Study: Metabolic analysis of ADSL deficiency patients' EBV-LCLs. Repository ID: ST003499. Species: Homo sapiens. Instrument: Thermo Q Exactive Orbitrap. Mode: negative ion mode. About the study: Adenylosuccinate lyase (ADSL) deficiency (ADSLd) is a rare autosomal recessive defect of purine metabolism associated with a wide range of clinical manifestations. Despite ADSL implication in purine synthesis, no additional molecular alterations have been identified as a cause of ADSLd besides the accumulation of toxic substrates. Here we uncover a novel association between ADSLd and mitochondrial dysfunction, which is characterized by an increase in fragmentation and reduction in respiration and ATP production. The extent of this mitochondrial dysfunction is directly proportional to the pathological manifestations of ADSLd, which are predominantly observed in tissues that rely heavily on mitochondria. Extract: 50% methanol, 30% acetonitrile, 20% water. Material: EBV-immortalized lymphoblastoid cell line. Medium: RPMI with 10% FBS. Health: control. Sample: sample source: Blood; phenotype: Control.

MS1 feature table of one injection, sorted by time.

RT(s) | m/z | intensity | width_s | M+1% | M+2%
1096 | 494.817 | 9.4e4 | 8 | - | -
1096 | 220.945 | 8.5e4 | 9 | - | -
1096 | 282.904 | 7.4e4 | 6 | - | -
1096 | 280.883 | 7.2e4 | 8 | - | -
1096 | 286.916 | 5.6e4 | 8 | - | -
1098 | 266.914 | 5.4e5 | 11 | - | -
1098 | 388.853 | 4.9e5 | 9 | - | -
1098 | 244.932 | 4.3e5 | 16 | - | -
1098 | 410.836 | 3.0e5 | 8 | - | -
1098 | 166.936 | 2.5e5 | 15 | - | -
1098 | 472.835 | 2.4e5 | 8 | - | -
1098 | 554.755 | 2.2e5 | 8 | - | -
1098 | 98.967 | 2.0e5 | 18 | - | -
1098 | 450.788 | 1.3e5 | 9 | - | -
1098 | 660.720 | 1.1e5 | 5 | - | -
1098 | 594.748 | 9.2e4 | 5 | - | -
1098 | 390.851 | 8.1e4 | 6 | - | -
1098 | 90.028 | 7.4e4 | 11 | - | -
1098 | 134.973 | 5.8e4 | 10 | - | -
1099 | 448.790 | 6.3e5 | 9 | - | -
1099 | 344.863 | 2.1e5 | 9 | - | -
1099 | 532.774 | 1.9e5 | 8 | - | -
1099 | 184.947 | 1.9e5 | 15 | - | -
1099 | 488.809 | 1.7e5 | 8 | - | -
1099 | 161.958 | 1.7e5 | 15 | - | -
1099 | 488.784 | 1.5e5 | 9 | - | -
1099 | 180.952 | 1.2e5 | 17 | - | -
1099 | 158.950 | 1.1e5 | 8 | - | -
1099 | 216.931 | 9.2e4 | 11 | - | -
1099 | 187.934 | 6.9e4 | 13 | - | -
1099 | 115.004 | 5.8e4 | 15 | - | -
1100 | 382.818 | 7.6e5 | 10 | - | -
1100 | 141.974 | 6.7e5 | 8 | - | -
1100 | 426.809 | 3.3e5 | 9 | - | -
1100 | 384.816 | 2.0e5 | 9 | - | -
1100 | 570.729 | 1.7e5 | 6 | - | -
1100 | 288.875 | 1.4e5 | 10 | - | -
1100 | 174.918 | 1.3e5 | 11 | - | -
1100 | 504.757 | 9.6e4 | 10 | - | -
1100 | 588.765 | 6.8e4 | 10 | - | -
1100 | 360.827 | 6.5e4 | 14 | - | -
1101 | 404.827 | 4.9e5 | 13 | - | -
1101 | 464.764 | 4.3e5 | 10 | - | -
1101 | 238.889 | 4.1e5 | 24 | - | -
1101 | 548.748 | 2.0e5 | 8 | - | -
1101 | 466.762 | 1.2e5 | 10 | - | -
1101 | 564.721 | 1.1e5 | 14 | - | -
1101 | 406.824 | 9.9e4 | 9 | - | -
1101 | 586.703 | 9.6e4 | 6 | - | -
1101 | 198.963 | 7.8e4 | 23 | - | -
1101 | 219.164 | 7.7e4 | 39 | - | -
1101 | 428.807 | 6.6e4 | 6 | - | -
1103 | 282.888 | 7.2e5 | 14 | - | -
1103 | 398.792 | 4.5e5 | 11 | - | -
1103 | 322.842 | 3.6e5 | 11 | - | -
1103 | 238.898 | 3.6e5 | 14 | - | -
1103 | 480.738 | 2.8e5 | 10 | - | -
1103 | 119.002 | 2.6e5 | 15 | - | -
1103 | 442.783 | 2.5e5 | 11 | - | -
1103 | 74.968 | 2.3e5 | 16 | - | -
1103 | 400.790 | 1.6e5 | 10 | - | -
1103 | 125.900 | 1.5e5 | 14 | - | -
1103 | 360.837 | 1.3e5 | 10 | - | -
1103 | 256.863 | 9.0e4 | 14 | - | -
1103 | 526.764 | 8.3e4 | 13 | - | -
1103 | 240.858 | 7.9e4 | 10 | - | -
1103 | 444.781 | 7.9e4 | 9 | - | -
1103 | 114.980 | 7.4e4 | 14 | - | -
1103 | 626.721 | 7.0e4 | 10 | - | -
1103 | 566.719 | 6.6e4 | 10 | - | -
1103 | 116.967 | 6.0e4 | 11 | - | -
1104 | 172.926 | 2.6e5 | 14 | - | -
1104 | 123.981 | 2.1e5 | 16 | - | -
1104 | 183.965 | 2.0e5 | 15 | - | -
1104 | 116.964 | 1.8e5 | 16 | - | -
1104 | 156.940 | 1.6e5 | 19 | - | -
1104 | 196.906 | 1.6e5 | 14 | - | -
1104 | 182.910 | 1.4e5 | 13 | - | -
1104 | 116.956 | 1.4e5 | 20 | - | -
1104 | 284.886 | 1.3e5 | 14 | - | -
1104 | 190.892 | 1.1e5 | 13 | - | -
1104 | 496.712 | 1.0e5 | 9 | - | -
1104 | 482.736 | 9.9e4 | 9 | - | -
1104 | 416.765 | 7.5e4 | 9 | - | -
1104 | 522.754 | 6.6e4 | 8 | - | -
1104 | 338.845 | 5.5e4 | 10 | - | -
1105 | 141.974 | 7.0e5 | 8 | - | -
1105 | 292.828 | 6.2e5 | 10 | - | -
1105 | 420.801 | 5.5e5 | 11 | - | -
1105 | 254.872 | 3.9e5 | 10 | - | -
1105 | 100.965 | 3.3e5 | 16 | - | -
1105 | 156.913 | 2.8e5 | 13 | - | -
1105 | 436.774 | 2.7e5 | 9 | - | -
1105 | 398.818 | 2.6e5 | 10 | - | -
1105 | 382.844 | 2.3e5 | 13 | - | -
1105 | 360.798 | 2.3e5 | 11 | - | -
1105 | 374.774 | 2.0e5 | 9 | - | -
1105 | 504.783 | 2.0e5 | 10 | - | -
1105 | 458.758 | 1.7e5 | 10 | - | -
1105 | 300.860 | 1.6e5 | 13 | - | -
1105 | 520.757 | 1.6e5 | 9 | - | -
1105 | 294.826 | 1.6e5 | 8 | - | -
1105 | 438.772 | 1.2e5 | 8 | - | -
1105 | 222.903 | 1.1e5 | 15 | - | -
1105 | 360.862 | 1.1e5 | 10 | - | -
1105 | 134.926 | 1.0e5 | 18 | - | -
1105 | 580.695 | 9.8e4 | 11 | - | -
1105 | 400.816 | 9.0e4 | 8 | - | -
1105 | 542.739 | 8.7e4 | 6 | - | -
1105 | 202.946 | 7.6e4 | 14 | - | -
1105 | 536.731 | 7.5e4 | 6 | - | -
1105 | 376.772 | 7.3e4 | 8 | - | -
1105 | 376.811 | 6.8e4 | 9 | - | -
1105 | 304.849 | 6.7e4 | 8 | - | -
1107 | 298.862 | 7.6e5 | 11 | - | -
1107 | 254.863 | 3.8e5 | 13 | - | -
1107 | 91.040 | 3.5e5 | 62 | - | -
1107 | 338.816 | 3.3e5 | 10 | - | -
1107 | 177.931 | 2.3e5 | 13 | - | -
1107 | 414.767 | 1.9e5 | 10 | - | -
1107 | 422.798 | 1.8e5 | 11 | - | -
1107 | 262.904 | 1.6e5 | 11 | - | -
1107 | 210.882 | 1.3e5 | 11 | - | -
1107 | 134.970 | 1.2e5 | 15 | - | -
1107 | 256.870 | 8.2e4 | 13 | - | -
1107 | 272.838 | 6.3e4 | 9 | - | -
1107 | 596.669 | 5.9e4 | 6 | - | -
1107 | 520.731 | 5.9e4 | 11 | - | -
1107 | 642.695 | 5.8e4 | 11 | - | -
1107 | 620.713 | 5.7e4 | 8 | - | -
1107 | 460.755 | 5.7e4 | 8 | - | -
1108 | 144.954 | 2.3e5 | 18 | - | -
1108 | 125.900 | 1.6e5 | 40 | - | -
1108 | 196.926 | 1.3e5 | 13 | - | -
1108 | 174.918 | 9.6e4 | 10 | - | -
1108 | 242.895 | 9.0e4 | 11 | - | -
1108 | 321.847 | 6.6e4 | 5 | - | -
1108 | 602.676 | 5.9e4 | 14 | - | -
1109 | 99.009 | 6.4e4 | 23 | - | -
1109 | 216.907 | 6.2e4 | 19 | - | -
1110 | 96.989 | 1.0e5 | 5 | - | -
1112 | 219.186 | 8.4e4 | 9 | - | -
1117 | 115.040 | 4.4e5 | 90 | - | -
1117 | 85.030 | 3.4e5 | 65 | - | -
1117 | 99.057 | 6.9e4 | 31 | - | -
1117 | 196.867 | 5.6e4 | 46 | - | -
1118 | 73.030 | 4.2e5 | 46 | - | -
1118 | 178.815 | 5.8e4 | 37 | - | -
1119 | 432.816 | 1.5e5 | 11 | - | -
1122 | 350.871 | 1.9e5 | 20 | - | -
1122 | 219.185 | 6.9e4 | 28 | - | -
1122 | 344.853 | 5.5e4 | 40 | - | -
1123 | 416.843 | 2.1e5 | 18 | - | -
1123 | 410.825 | 6.2e4 | 17 | - | -
1124 | 123.946 | 1.4e5 | 9 | - | -
1126 | 522.807 | 7.0e4 | 15 | - | -
1127 | 84.009 | 7.6e5 | 12 | - | -
1127 | 206.950 | 2.7e5 | 43 | - | -
1127 | 78.959 | 1.1e5 | 171 | - | -
1127 | 115.004 | 7.0e4 | 23 | - | -
1127 | 114.938 | 5.6e4 | 8 | - | -
1128 | 352.865 | 5.5e4 | 31 | - | -
1128 | 355.873 | 5.4e4 | 29 | - | -
1129 | 80.917 | 1.8e5 | 18 | - | -
1129 | 612.798 | 6.7e4 | 22 | - | -
1131 | 347.886 | 8.9e4 | 24 | - | -
1131 | 456.835 | 6.2e4 | 26 | - | -
1132 | 136.962 | 7.2e4 | 70 | - | -
1135 | 99.009 | 5.5e4 | 17 | - | -
1137 | 95.980 | 2.9e5 | 115 | - | -
1137 | 158.944 | 1.0e5 | 135 | - | -
1137 | 397.860 | 8.0e4 | 24 | - | -
1137 | 367.882 | 6.4e4 | 20 | - | -
1138 | 222.915 | 2.8e5 | 207 | - | -
1138 | 101.981 | 9.2e4 | 60 | - | -
1138 | 311.892 | 8.9e4 | 38 | - | -
1140 | 400.868 | 3.2e5 | 55 | - | -
1140 | 440.861 | 1.1e5 | 45 | - | -
1140 | 219.164 | 8.7e4 | 55 | - | -
1141 | 294.904 | 3.2e5 | 61 | - | -
1141 | 506.833 | 8.9e4 | 29 | - | -
1141 | 224.916 | 8.6e4 | 272 | - | -
1141 | 219.167 | 8.5e4 | 13 | - | -
1141 | 417.856 | 6.4e4 | 24 | - | -
1142 | 291.896 | 1.4e5 | 32 | - | -
1142 | 341.869 | 5.4e4 | 10 | - | -
1143 | 129.092 | 5.2e5 | 31 | - | -
1143 | 78.919 | 2.1e5 | 28 | - | -
1143 | 96.960 | 9.4e4 | 184 | - | -
1143 | 344.878 | 9.0e4 | 56 | - | -
1143 | 370.873 | 6.0e4 | 84 | - | -
1147 | 200.958 | 8.1e4 | 156 | - | -
1147 | 115.004 | 6.8e4 | 17 | - | -
1149 | 156.943 | 7.2e5 | 20 | - | -
1149 | 330.881 | 5.6e4 | 48 | - | -
1150 | 99.009 | 6.1e4 | 14 | - | -
1151 | 102.056 | 6.0e5 | 8 | - | -
1151 | 91.040 | 3.2e5 | 33 | - | -
1152 | 125.900 | 1.1e5 | 14 | - | -
1154 | 98.025 | 3.3e5 | 51 | - | -
